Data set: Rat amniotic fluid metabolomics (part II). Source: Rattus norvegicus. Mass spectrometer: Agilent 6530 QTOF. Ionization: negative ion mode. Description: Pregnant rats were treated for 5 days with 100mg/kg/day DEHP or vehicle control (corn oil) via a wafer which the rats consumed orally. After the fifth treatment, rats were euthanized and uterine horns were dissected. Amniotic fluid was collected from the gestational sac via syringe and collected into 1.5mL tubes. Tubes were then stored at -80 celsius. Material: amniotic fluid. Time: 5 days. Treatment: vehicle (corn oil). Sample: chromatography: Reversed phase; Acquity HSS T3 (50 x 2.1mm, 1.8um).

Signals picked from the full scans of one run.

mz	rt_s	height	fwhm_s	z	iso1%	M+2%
378.799	42	1.9e3	3	-	-	-
322.838	42	1.6e3	3	-	-	-
398.825	42	1.4e3	3	-	-	-
400.829	42	1.2e3	2	-	-	-
376.804	42	1.2e3	2	-	-	-
436.758	42	1.1e3	5	-	-	-
402.987	42	3.3e3	3	-	-	-
460.943	42	1.7e3	3	-	-	-
231.999	42	1.5e3	3	-	-	-
256.967	42	1.4e3	4	-	-	-
331.924	42	1.3e3	4	-	-	-
200.804	42	1.3e3	3	-	-	-
426.010	42	1.2e3	4	-	-	-
428.846	42	1.0e3	3	-	-	-
233.993	42	1.0e3	3	-	-	-
411.016	43	3.6e3	4	-	-	-
446.832	43	3.5e3	3	-	-	-
410.857	43	3.5e3	4	-	-	-
315.885	43	3.5e3	4	-	-	-
301.018	43	3.4e3	3	-	-	-
566.903	43	3.4e3	2	-	-	-
468.816	43	3.3e3	4	-	-	-
432.997	43	3.1e3	2	-	-	-
408.860	43	3.0e3	4	-	-	-
444.836	43	2.9e3	4	-	-	-
466.816	43	2.8e3	4	-	-	-
684.981	43	2.8e3	2	-	-	-
526.774	43	2.7e3	4	-	-	-
286.932	43	2.5e3	4	-	-	-
586.891	43	2.3e3	3	-	-	-
442.981	43	2.2e3	2	-	-	-
528.774	43	2.1e3	4	-	-	-
353.859	43	2.0e3	3	-	-	-
428.994	43	1.7e3	2	-	-	-
192.145	43	1.5e3	3	-	-	-
586.734	43	1.5e3	4	-	-	-
490.957	43	1.4e3	3	-	-	-
624.858	43	1.4e3	2	-	-	-
642.694	43	1.4e3	4	-	-	-
580.882	43	1.3e3	3	-	-	-
522.924	43	1.2e3	3	-	-	-
504.787	43	1.1e3	5	-	-	-
568.917	43	1.0e3	3	-	-	-
423.036	43	9.7e2	3	-	-	-
338.015	43	9.1e2	4	-	-	-
118.997	43	8.9e2	6	-	-	-
626.844	43	8.4e2	3	-	-	-
255.979	43	8.1e2	3	-	-	-
279.908	43	2.7e3	4	-	-	-
351.866	43	2.0e3	3	-	-	-
234.979	43	1.8e3	3	-	-	-
644.847	43	1.7e3	3	-	-	-
496.011	43	1.7e3	2	-	-	-
646.846	43	1.6e3	3	-	-	-
584.733	43	1.6e3	4	-	-	-
524.779	43	1.4e3	4	-	-	-
622.866	43	1.2e3	2	-	-	-
153.868	43	1.2e3	5	-	-	-
784.746	43	1.1e3	3	-	-	-
457.932	43	1.1e3	3	-	-	-
486.936	43	9.5e2	5	-	-	-
303.001	44	2.2e3	3	-	-	-
474.032	44	1.7e3	2	-	-	-
644.689	44	1.3e3	5	-	-	-
369.010	44	8.2e2	4	-	-	-
282.006	44	3.3e3	5	-	-	-
339.964	44	1.5e3	5	-	-	-
155.865	44	1.0e3	4	-	-	-
284.843	44	1.0e3	5	-	-	-
151.003	44	9.6e2	3	-	-	-
253.007	45	1.5e3	3	-	-	-
354.929	45	1.2e3	2	-	-	-
371.013	45	9.9e2	2	-	-	-
177.033	45	9.5e2	3	-	-	-
218.816	45	8.1e2	3	-	-	-
88.986	45	1.4e3	6	-	-	-
218.873	45	1.4e3	3	-	-	-
220.868	45	1.4e3	3	-	-	-
292.818	45	1.3e3	5	-	-	-
255.822	45	1.1e3	4	-	-	-
352.773	45	8.5e2	4	-	-	-
263.964	45	8.2e2	3	-	-	-
205.838	46	3.0e3	3	-	-	-
207.835	46	2.7e3	3	-	-	-
206.001	46	2.5e3	4	-	-	-
102.957	46	1.9e3	4	-	-	-
294.814	46	1.3e3	4	-	-	-
318.844	46	1.1e3	4	-	-	-
280.828	46	9.1e2	3	-	-	-
162.909	46	8.9e2	2	-	-	-
234.857	46	2.0e3	5	-	-	-
184.020	46	1.9e3	4	-	-	-
236.855	46	1.5e3	5	-	-	-
257.819	46	1.1e3	4	-	-	-
176.899	46	8.6e2	5	-	-	-
125.873	47	9.2e2	9	-	-	-
150.041	47	8.2e2	4	-	-	-
223.973	47	2.7e3	4	-	-	-
256.981	47	2.4e3	4	-	-	-
225.972	47	9.6e2	4	-	-	-
